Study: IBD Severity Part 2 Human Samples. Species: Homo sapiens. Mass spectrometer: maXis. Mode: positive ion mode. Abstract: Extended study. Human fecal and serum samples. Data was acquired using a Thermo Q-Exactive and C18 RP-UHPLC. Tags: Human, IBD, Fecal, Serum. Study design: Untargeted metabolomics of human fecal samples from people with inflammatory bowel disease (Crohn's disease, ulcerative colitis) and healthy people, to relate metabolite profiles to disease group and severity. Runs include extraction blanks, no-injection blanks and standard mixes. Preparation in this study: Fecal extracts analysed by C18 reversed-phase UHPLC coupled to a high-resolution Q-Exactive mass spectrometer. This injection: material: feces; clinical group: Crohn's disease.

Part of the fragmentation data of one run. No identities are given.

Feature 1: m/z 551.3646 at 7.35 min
(163.1104, 47)
(329.1664, 80)
(335.3784, 49)
(415.2478, 73)
(421.2784, 100)
(451.2730, 63)
(465.2409, 48)
(491.2185, 77)
(492.2331, 48)
(525.2593, 51)

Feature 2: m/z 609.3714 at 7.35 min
(95.0843, 5)
(245.1546, 6)
(313.1523, 24)
(323.1383, 5)
(325.1499, 5)
(606.4302, 16)
(607.4305, 9)
(609.3624, 100)

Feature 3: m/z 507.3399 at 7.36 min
(175.1224, 39)
(243.1242, 38)
(353.1952, 39)
(381.1849, 58)
(407.1389, 39)
(421.2228, 52)
(434.2677, 47)
(452.2802, 48)
(453.2721, 100)
(505.3393, 40)

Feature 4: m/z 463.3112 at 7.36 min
(149.1322, 22)
(337.1602, 25)
(397.2401, 30)
(398.2446, 16)
(415.2521, 49)
(421.2737, 31)
(433.2627, 95)
(434.2601, 23)
(451.2751, 100)
(452.2737, 28)

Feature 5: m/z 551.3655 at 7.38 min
(200.1033, 4)
(411.1372, 4)
(465.2562, 5)
(513.2035, 6)
(551.3577, 100)

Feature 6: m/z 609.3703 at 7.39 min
(313.1540, 8)
(325.1530, 11)
(388.8164, 5)
(552.3646, 6)
(606.4211, 15)
(607.4301, 8)
(609.3625, 100)

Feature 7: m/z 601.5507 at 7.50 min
(135.1175, 15)
(139.1121, 15)
(149.1331, 20)
(153.1278, 19)
(163.1488, 15)
(247.2425, 67)
(265.2533, 100)
(266.2560, 22)
(283.2637, 94)
(284.2676, 20)

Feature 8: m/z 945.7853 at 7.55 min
(345.2388, 100)
(346.2416, 16)
(639.4894, 5)
(640.4918, 16)
(641.4932, 20)
(642.4943, 6)
(643.4803, 7)

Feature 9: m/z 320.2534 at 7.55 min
(67.0541, 38)
(97.0657, 52)
(107.0875, 46)
(121.1024, 73)
(139.1105, 38)
(149.1324, 100)
(151.1506, 43)
(167.1426, 43)
(191.1788, 47)
(265.2536, 53)

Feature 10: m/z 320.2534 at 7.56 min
(83.0853, 89)
(97.1010, 85)
(107.0859, 51)
(111.0833, 62)
(111.1175, 64)
(121.1010, 52)
(125.0939, 58)
(135.1146, 100)
(163.1496, 58)
(273.1394, 86)

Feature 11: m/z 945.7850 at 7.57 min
(323.2535, 10)
(345.2386, 100)
(346.2401, 21)
(639.4892, 7)
(640.4922, 18)
(641.4960, 24)
(642.4967, 6)
(643.4840, 10)
(644.0090, 4)
(645.4944, 7)

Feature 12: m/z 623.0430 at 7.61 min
(331.9548, 12)
(393.9714, 15)
(413.9780, 13)
(415.9723, 12)
(455.9886, 19)
(475.9969, 19)
(477.9900, 34)
(540.0062, 100)
(541.0062, 15)
(558.0170, 32)
